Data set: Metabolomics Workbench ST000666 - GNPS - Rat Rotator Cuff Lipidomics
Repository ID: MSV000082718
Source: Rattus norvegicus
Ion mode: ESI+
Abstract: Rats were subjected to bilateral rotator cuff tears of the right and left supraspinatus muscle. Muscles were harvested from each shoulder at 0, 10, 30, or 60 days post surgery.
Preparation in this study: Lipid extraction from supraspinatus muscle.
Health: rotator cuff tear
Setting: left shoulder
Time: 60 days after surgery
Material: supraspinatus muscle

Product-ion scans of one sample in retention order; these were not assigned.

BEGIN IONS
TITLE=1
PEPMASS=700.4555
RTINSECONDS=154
184.0727 34
439.3409 3
540.4503 2
580.3544 3
650.1368 3
650.4326 89
659.2845 23
700.4521 100
END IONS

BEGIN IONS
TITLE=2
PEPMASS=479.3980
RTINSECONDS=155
59.0630 12
161.1277 4
177.1110 4
184.0738 10
195.0356 12
223.1286 6
243.1302 4
283.1741 4
285.2776 4
321.2198 4
333.0247 5
337.3079 4
339.2299 7
345.2090 8
347.2726 4
375.0407 7
376.9444 7
376.9717 7
391.1873 5
392.9939 5
395.0440 11
396.1747 5
419.0206 5
419.1874 8
419.2840 4
420.2602 5
421.2396 18
425.3413 4
436.9261 5
436.9503 4
438.2000 5
438.3018 4
443.3453 12
461.3201 5
461.3637 17
479.3945 100
END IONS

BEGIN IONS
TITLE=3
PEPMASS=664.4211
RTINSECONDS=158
184.0729 29
337.0222 5
393.0862 5
469.1154 4
525.1783 21
581.2405 65
637.3028 100
654.3314 12
664.4166 95
END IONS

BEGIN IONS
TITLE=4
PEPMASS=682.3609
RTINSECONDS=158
184.0729 18
525.1809 5
581.2430 18
637.3040 35
654.3371 2
664.4158 100
682.3588 46
END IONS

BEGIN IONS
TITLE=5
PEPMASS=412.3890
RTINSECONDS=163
59.0632 100
149.0229 3
195.0368 7
196.0372 5
197.0400 4
217.0177 8
218.0184 6
282.2820 3
319.3009 7
327.2173 6
336.3263 11
354.3380 17
355.3214 4
373.0573 2
391.1542 2
391.2339 3
391.3405 14
408.9807 3
412.3890 73
END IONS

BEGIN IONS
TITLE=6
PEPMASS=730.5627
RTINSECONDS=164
177.1111 2
184.0727 12
299.2973 2
412.3908 4
520.3786 8
538.3867 80
713.5413 11
730.5656 100
END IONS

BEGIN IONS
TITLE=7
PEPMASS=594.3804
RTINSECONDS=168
142.0262 2
184.0733 13
195.0383 3
341.2714 2
341.3051 98
435.3482 7
453.3508 6
453.3706 2
464.3106 8
482.3171 8
482.3358 4
491.2461 5
534.2839 3
553.3391 2
576.3637 3
577.1350 2
594.3766 100
END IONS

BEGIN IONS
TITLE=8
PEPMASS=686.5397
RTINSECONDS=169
177.1113 2
184.0729 6
211.2402 1
221.1383 1
265.1640 1
299.2936 1
309.1892 1
341.3047 4
343.3205 1
459.2796 2
464.3144 1
482.3244 1
503.3679 1
545.3828 1
545.4096 1
594.3759 7
594.4379 1
594.4894 1
625.4841 1
627.3264 1
627.3611 1
668.4121 1
669.5115 16
684.3755 1
686.5406 100
END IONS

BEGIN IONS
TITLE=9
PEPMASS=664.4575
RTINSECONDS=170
184.0723 22
311.2948 6
430.3890 13
505.3878 3
510.3033 5
510.3889 100
664.4477 53
END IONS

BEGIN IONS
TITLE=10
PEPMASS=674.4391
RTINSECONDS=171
184.0721 29
510.3884 12
557.1635 4
614.1796 10
616.1746 64
664.1518 2
664.2134 2
664.4460 21
674.4362 100
END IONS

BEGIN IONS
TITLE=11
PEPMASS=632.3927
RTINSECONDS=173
184.0726 16
309.2838 6
341.3025 19
449.3692 5
467.3349 3
467.3701 21
491.3711 53
510.2830 3
520.3745 7
538.3851 76
548.3341 9
590.3728 3
608.2556 3
608.3926 100
608.4777 8
614.3787 9
632.3898 71
END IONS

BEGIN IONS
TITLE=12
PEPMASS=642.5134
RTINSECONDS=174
177.1116 4
279.1518 2
299.2986 2
341.3034 6
366.1218 4
415.2507 4
467.3567 2
467.3749 4
491.3719 93
501.3943 3
538.3857 40
548.3246 5
560.3515 3
573.1730 2
590.3864 5
608.3920 57
608.4485 3
608.4995 6
614.1513 2
614.3784 11
625.4872 20
631.9598 4
632.1674 42
632.3251 3
632.3915 80
632.4456 5
632.4932 8
642.5142 100
END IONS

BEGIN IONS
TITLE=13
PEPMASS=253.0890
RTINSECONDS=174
59.0633 39
116.9682 36
134.9782 3
152.9882 3
195.0356 100
237.0819 5
253.0893 7
END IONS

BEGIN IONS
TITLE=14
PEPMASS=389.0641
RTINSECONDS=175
116.9675 11
152.9882 2
195.0355 100
324.3257 9
371.0542 16
385.3777 4
389.0656 4
END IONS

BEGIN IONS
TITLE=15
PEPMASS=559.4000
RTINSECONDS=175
195.0351 21
294.3147 38
312.3247 16
324.3288 6
371.0540 12
389.0648 3
392.2953 3
423.2822 2
448.3203 12
466.3259 100
END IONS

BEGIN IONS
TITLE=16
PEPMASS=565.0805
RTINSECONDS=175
195.0353 33
268.9482 3
294.3151 21
310.9978 5
312.3288 10
329.0086 13
353.0405 3
371.0545 100
392.2933 3
448.3198 8
466.3272 64
559.1304 2
559.4200 18
559.4472 3
565.0817 9
END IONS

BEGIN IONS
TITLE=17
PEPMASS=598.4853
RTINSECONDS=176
177.1113 2
195.0352 29
268.9490 3
294.3133 7
310.9938 9
312.3245 5
329.0068 13
353.0415 3
371.0530 100
371.2265 3
448.3196 8
466.3291 32
559.1337 3
559.4140 9
565.0798 5
565.3687 3
581.4627 12
598.4863 44
END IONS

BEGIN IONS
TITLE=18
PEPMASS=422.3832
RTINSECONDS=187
195.1232 6
253.2519 18
271.2642 6
283.2632 8
327.2896 100
345.3015 16
405.3555 37
422.3859 8
END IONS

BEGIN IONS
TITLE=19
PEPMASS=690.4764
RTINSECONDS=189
184.0724 27
239.1483 6
294.3135 3
312.3267 2
341.2386 2
342.2462 4
346.0356 3
367.2803 8
389.2703 2
392.2218 5
405.3577 11
406.2314 7
422.2841 2
431.2742 4
448.3127 3
448.9975 2
449.2809 12
449.3381 3
449.3821 88
466.2368 3
466.2577 8
466.3247 19
466.3632 2
466.4074 35
549.3900 5
572.1492 3
616.4633 6
630.1877 7
630.4783 7
632.1475 2
632.1830 5
672.4389 3
690.4675 100
END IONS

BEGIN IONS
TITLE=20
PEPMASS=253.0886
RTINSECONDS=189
59.0635 37
116.9681 35
134.9776 3
152.9884 2
195.0354 100
253.0880 7
END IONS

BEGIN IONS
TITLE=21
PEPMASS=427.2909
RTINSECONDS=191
175.0443 6
232.9919 2
367.2808 100
427.2906 12
END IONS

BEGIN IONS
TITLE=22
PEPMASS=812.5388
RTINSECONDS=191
175.0437 1
184.0724 14
217.0173 1
232.9935 1
361.2803 1
367.2809 11
427.2875 6
427.3396 7
445.0258 1
616.1738 2
617.1790 8
617.9946 1
618.1807 28
629.4755 1
653.4728 1
671.4838 2
752.4830 1
753.4647 1
776.4718 1
794.5259 9
812.5394 100
END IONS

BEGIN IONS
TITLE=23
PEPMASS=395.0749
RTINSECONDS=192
98.9401 2
140.9861 7
158.9957 3
184.8567 2
195.0352 84
195.1258 2
201.0435 37
217.0181 28
219.0545 14
255.2591 3
268.9487 6
294.0055 5
294.9959 3
310.9993 18
327.2578 3
329.0074 20
329.2964 12
329.3061 5
347.2724 3
347.3028 4
353.0370 3
353.0622 2
371.0536 100
371.2557 2
371.2833 3
371.3009 6
395.0698 25
END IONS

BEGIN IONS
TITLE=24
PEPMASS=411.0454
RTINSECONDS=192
195.0344 4
201.0440 3
217.0172 100
219.0537 4
371.0546 11
395.0691 4
411.0441 14
END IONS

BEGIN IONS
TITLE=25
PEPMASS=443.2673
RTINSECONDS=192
217.0178 100
219.0558 3
309.2097 44
323.2260 10
327.2198 36
341.2355 6
345.2297 2
371.0525 7
383.2467 10
395.0722 6
411.0464 19
443.2673 65
END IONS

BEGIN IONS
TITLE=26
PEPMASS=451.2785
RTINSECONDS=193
59.0626 5
184.0761 2
217.0180 44
309.2093 45
323.2279 13
327.2203 100
327.2820 2
341.2352 19
345.2298 12
367.2400 3
369.2634 2
371.0590 5
383.2252 3
383.2504 15
395.0662 2
408.9837 2
411.0440 10
443.2668 91
443.3216 4
451.2813 6
END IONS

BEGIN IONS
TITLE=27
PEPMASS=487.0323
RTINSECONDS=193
142.9436 5
146.8720 6
148.8897 4
175.0428 2
217.0179 31
232.9810 4
250.9918 5
268.9983 4
307.2534 3
309.2097 39
323.2257 3
324.9062 11
327.2204 100
329.0081 3
329.2422 6
341.2368 20
342.9157 10
345.2310 13
348.9706 3
371.0505 4
383.2526 18
390.9723 3
395.0620 2
411.0458 6
411.0688 7
427.0090 38
427.2854 5
443.2667 92
443.3452 9
443.4715 3
445.0210 28
445.0547 2
446.2480 8
451.2629 2
451.2858 4
487.0258 13
END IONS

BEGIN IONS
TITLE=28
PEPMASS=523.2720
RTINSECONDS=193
146.8742 4
148.8874 6
201.0504 5
217.0176 27
232.9884 5
238.9993 32
250.9924 22
269.0028 18
309.2122 33
323.2267 19
324.9067 5
327.2193 100
341.2348 16
342.9149 20
345.2301 8
360.9257 6
369.2580 8
383.2440 13
383.2762 8
411.0231 12
411.0617 11
426.9978 6
427.0123 16
427.3046 12
443.2690 79
443.3064 12
445.0215 84
446.2456 11
451.2737 10
482.2174 4
487.0370 4
487.0556 7
487.2243 16
487.3609 4
501.3041 11
523.2684 23
END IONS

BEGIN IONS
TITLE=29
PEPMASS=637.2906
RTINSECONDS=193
217.0160 100
232.9817 13
239.0029 20
250.9952 10
269.0033 9
309.2037 17
325.0419 7
327.2174 40
341.2300 7
345.2303 10
367.2748 13
369.2634 8
395.0718 9
427.0095 9
441.9904 6
443.2664 33
443.2901 6
445.0247 21
445.0461 6
446.2503 6
487.3673 8
496.4045 11
503.2383 40
503.2736 11
517.2529 8
523.2350 13
523.2671 10
561.2232 13
561.2523 6
561.2859 7
561.3132 23
561.3859 6
561.4504 13
577.2749 89
619.0151 11
637.2967 40
END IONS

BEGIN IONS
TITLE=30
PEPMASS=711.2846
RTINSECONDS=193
146.8740 5
217.0170 28
232.9807 11
238.9994 8
250.9949 11
269.0006 12
287.0133 6
324.9082 7
325.0291 11
327.2155 6
342.9167 7
360.9284 5
367.2801 22
427.0097 83
443.2498 10
443.2695 20
445.0197 68
482.2115 5
487.2351 5
487.3651 6
496.4031 11
503.2354 31
517.2545 11
523.2643 7
523.4146 4
561.1272 5
561.2166 9
561.3054 14
561.4929 5
562.8976 5
577.2740 43
637.2905 15
637.3196 8
637.4149 4
637.4368 5
711.2794 100
END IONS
